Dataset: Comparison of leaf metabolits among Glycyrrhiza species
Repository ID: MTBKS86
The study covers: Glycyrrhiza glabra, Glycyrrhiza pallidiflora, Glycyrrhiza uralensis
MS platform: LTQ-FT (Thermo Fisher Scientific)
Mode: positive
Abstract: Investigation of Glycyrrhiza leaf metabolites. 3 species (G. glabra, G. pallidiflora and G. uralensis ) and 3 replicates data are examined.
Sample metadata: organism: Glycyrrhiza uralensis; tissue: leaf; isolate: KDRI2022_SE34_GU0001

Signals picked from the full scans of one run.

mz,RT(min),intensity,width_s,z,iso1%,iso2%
297.583,25.25,1.2e5,8,2,23,-
1211.310,25.25,1.1e5,10,1,55,19
405.174,25.35,2.8e5,6,1,15,-
400.218,25.37,4.0e5,7,1,19,-
787.359,25.37,1.8e5,7,1,39,-
782.404,25.37,1.8e5,7,1,32,-
376.038,25.44,1.7e5,10,-,-,-
581.151,25.61,9.7e5,14,1,23,5
603.133,25.61,2.3e5,14,1,24,4
581.128,25.61,1.4e5,14,1,19,4
235.181,25.70,1.5e5,54,1,4,-
376.038,25.87,1.8e5,10,-,-,-
378.036,25.90,1.8e5,33,-,-,-
497.200,25.99,1.3e5,10,1,21,-
492.245,25.99,1.3e5,10,1,21,-
697.162,26.18,7.6e5,11,1,43,11
376.038,26.18,1.7e5,14,-,-,-
719.144,26.21,2.5e5,12,1,25,9
697.129,26.21,1.4e5,11,1,38,9
378.036,26.36,1.8e5,12,-,-,-
378.036,26.46,1.9e5,17,1,17,-
376.038,26.53,1.9e5,22,-,-,-
565.156,26.65,7.9e5,11,1,24,3
587.138,26.65,1.3e5,10,1,26,3
565.134,26.65,1.3e5,9,1,22,-
376.038,26.75,1.9e5,9,-,-,-
235.181,26.77,1.5e5,41,-,-,-
378.035,26.89,1.8e5,21,-,-,-
235.181,27.01,1.3e5,11,1,21,-
376.038,27.07,1.9e5,25,1,18,-
235.181,27.07,1.5e5,4,1,19,-
587.138,27.21,5.2e5,21,1,25,4
1151.289,27.21,2.0e5,16,1,65,25
584.129,27.21,1.6e5,18,1,24,-
565.135,27.25,1.3e6,14,1,22,4
1129.307,27.25,4.6e5,14,1,52,19
282.572,27.25,2.2e5,12,2,17,-
566.151,27.25,1.8e5,12,1,17,22
547.145,27.25,1.0e5,11,1,21,-
565.156,27.27,7.7e6,12,1,19,3
282.578,27.27,4.3e5,7,-,-,-
376.040,27.27,1.9e5,5,1,2,94
235.181,27.27,1.8e5,36,1,15,-
282.581,27.27,1.5e5,11,2,38,-
282.576,27.27,1.2e5,10,2,46,-
584.631,27.32,1.0e5,10,-,-,-
378.036,27.53,1.9e5,29,1,17,42
415.158,27.53,1.1e5,11,1,20,-
410.203,27.53,1.1e5,11,1,19,-
393.176,27.53,1.0e5,11,1,18,-
376.038,27.55,1.8e5,38,-,-,-
627.157,27.58,1.4e5,10,1,26,-
681.167,27.60,3.5e5,12,1,31,6
412.218,27.60,1.5e5,12,-,-,-
355.103,27.70,1.5e5,10,1,18,-
235.181,27.84,1.5e5,9,-,-,-
681.167,27.94,2.8e5,11,1,28,-
847.253,27.96,2.7e5,10,1,37,12
869.235,27.96,1.0e5,10,1,42,-
565.156,28.06,6.9e5,12,1,23,3
627.157,28.06,3.7e5,12,1,27,4
587.138,28.06,1.3e5,12,1,29,-
565.134,28.06,1.1e5,12,1,19,-
235.181,28.09,1.2e5,9,1,23,-
393.176,28.13,1.5e5,12,1,14,-
415.158,28.13,1.4e5,7,1,18,-
410.203,28.13,1.3e5,12,1,20,-
378.036,28.25,1.8e5,23,-,-,-
376.038,28.25,1.7e5,17,-,-,-
426.176,28.28,1.2e5,11,1,24,-
235.181,28.33,1.3e5,6,-,-,-
378.036,28.45,1.8e5,13,-,-,-
235.181,28.49,1.6e5,20,-,-,-
624.287,28.52,1.3e5,11,1,38,4
629.243,28.52,1.2e5,10,1,30,5
441.103,28.57,1.2e5,9,1,28,-
497.200,28.66,1.4e5,7,1,22,-
492.244,28.68,1.6e5,11,1,21,-
713.157,28.71,9.0e5,11,1,35,7
735.139,28.71,2.6e5,11,1,30,7
378.037,28.71,1.7e5,6,-,-,-
713.123,28.71,1.7e5,11,1,36,6
235.181,28.80,1.5e5,17,-,-,-
481.098,28.85,1.0e5,5,-,-,-
378.036,28.90,2.0e5,24,-,-,-
490.229,29.02,1.2e5,10,1,29,-
495.184,29.02,1.2e5,12,1,30,-
983.173,29.09,1.8e5,12,1,43,15
481.082,29.09,1.5e5,12,1,24,-
481.106,29.09,1.5e5,12,1,25,15
481.098,29.12,1.1e6,12,1,25,2
503.080,29.12,2.9e5,15,1,24,-
697.162,29.20,4.6e5,11,1,40,10
719.144,29.22,1.7e5,10,1,24,-
235.181,29.31,1.7e5,36,1,17,-
376.038,29.33,2.0e5,37,-,-,-
378.036,29.33,1.9e5,18,-,-,-
810.417,29.33,1.2e5,141,-,-,-
609.282,29.42,2.6e5,335,-,-,-
235.181,29.57,1.5e5,6,1,4,-
535.145,29.59,3.2e5,10,1,26,4
729.153,29.59,1.9e5,10,1,38,8
651.157,29.68,6.5e5,11,1,36,7
376.040,29.71,1.7e5,6,1,3,-
275.092,29.76,1.1e5,8,1,12,-
454.171,29.78,2.1e5,13,1,22,-
437.145,29.78,1.6e5,13,1,25,-
890.311,29.78,1.5e5,9,1,43,15
378.036,29.80,1.9e5,14,-,-,-
624.287,29.80,1.2e5,11,1,47,-
376.040,29.83,1.6e5,6,-,-,-
651.157,29.99,4.4e5,11,1,35,7
379.100,29.99,2.1e5,6,-,-,-
709.199,29.99,9.8e4,10,1,38,-
378.036,30.02,1.7e5,13,-,-,-
589.081,30.02,1.4e5,13,1,30,-
567.099,30.04,6.2e5,12,1,23,4
374.145,30.04,5.1e5,6,-,-,-
378.036,30.09,2.1e5,7,-,-,-
379.100,30.11,5.4e5,11,1,19,-
735.212,30.11,3.8e5,10,1,31,9
599.198,30.11,1.9e5,10,1,29,-
374.135,30.11,1.4e5,11,1,16,-
730.257,30.13,3.9e5,10,1,31,7
713.231,30.13,2.1e5,10,1,35,4
375.148,30.13,1.2e5,11,1,14,-
376.038,30.15,2.0e5,24,1,22,-
492.245,30.20,1.5e5,10,1,18,-
497.200,30.20,1.1e5,10,1,22,-
989.257,30.20,1.1e5,9,1,50,-
611.161,30.28,4.1e6,12,1,30,5
1243.304,30.28,2.5e5,12,1,58,23
1221.320,30.28,2.2e5,12,1,61,19
305.581,30.28,1.7e5,11,2,23,-
611.137,30.30,5.7e5,12,1,28,3
633.144,30.33,5.7e5,17,1,24,5
630.136,30.33,1.6e5,14,2,68,-
933.254,30.33,1.1e5,12,1,42,14
235.181,30.40,1.5e5,8,1,22,-
545.200,30.60,1.1e5,10,1,25,-
540.245,30.60,1.1e5,10,1,20,-
433.113,30.63,2.1e5,11,1,21,-
378.036,30.77,2.2e5,16,-,-,-
235.181,30.77,1.7e5,20,1,17,-
487.216,30.77,1.5e5,10,1,21,-
482.260,30.77,1.4e5,9,1,18,-
235.181,30.89,1.6e5,31,-,-,-
810.919,30.89,1.1e5,104,-,-,-
235.181,31.08,1.4e5,6,1,18,-
433.113,31.15,3.2e5,11,1,23,1
376.040,31.17,1.7e5,5,-,-,-
235.181,31.33,1.5e5,10,-,-,-
378.036,31.43,2.0e5,32,-,-,-
376.038,31.43,1.9e5,13,-,-,-
235.181,31.45,1.6e5,18,1,17,-
610.285,31.45,1.3e5,265,-,-,-
235.181,31.55,1.3e5,6,1,22,-
487.085,31.62,5.1e5,32,1,21,2
929.201,31.62,1.8e5,26,1,53,21
484.077,31.62,1.1e5,29,2,51,-
235.181,31.64,1.6e5,7,-,-,-
952.186,31.77,2.5e5,27,-,-,-
465.103,31.80,3.0e6,16,1,22,2
465.089,31.80,5.5e5,15,1,16,-
595.167,31.80,4.0e5,14,1,35,6
303.050,31.80,1.7e5,15,1,14,-
465.110,31.86,3.2e5,18,1,23,3
235.181,31.86,1.9e5,29,-,-,-
951.183,31.89,5.6e5,27,-,-,-
951.122,31.89,1.2e5,26,-,-,-
376.039,31.98,2.0e5,20,1,18,103
235.181,32.00,1.6e5,14,-,-,-
441.103,32.15,3.1e5,10,1,26,-
376.038,32.29,1.7e5,16,1,22,102
617.149,32.46,6.2e5,14,1,28,4
595.143,32.46,3.3e5,10,1,36,4
595.179,32.46,1.7e5,14,1,41,54
1211.311,32.46,1.6e5,10,1,54,20
614.141,32.46,1.5e5,10,2,54,-
1189.329,32.46,1.3e5,10,1,55,26
595.166,32.49,1.9e6,11,1,43,5
376.038,32.62,1.7e5,8,-,-,-
378.036,32.68,2.0e5,23,1,15,-
707.181,32.70,2.7e5,9,1,23,6
685.167,32.70,1.7e5,9,1,25,6
685.199,32.73,7.4e5,11,1,30,7
438.234,32.73,1.0e5,9,1,25,-
476.213,32.76,1.7e5,10,1,22,-
481.169,32.76,1.6e5,9,1,24,-
625.177,32.83,1.5e5,18,1,18,-
551.104,32.87,3.6e6,15,1,32,3
551.084,32.87,6.6e5,14,1,25,2
1101.203,32.87,6.2e5,12,1,47,16
275.554,32.87,1.0e5,10,2,29,-
1123.186,32.94,3.2e5,15,1,57,21
573.086,32.96,5.9e5,20,1,24,4
551.095,32.96,3.8e5,12,1,15,-
376.039,32.96,2.6e5,20,1,18,80
235.181,32.96,1.9e5,38,1,17,-
275.552,32.96,1.8e5,8,2,23,-
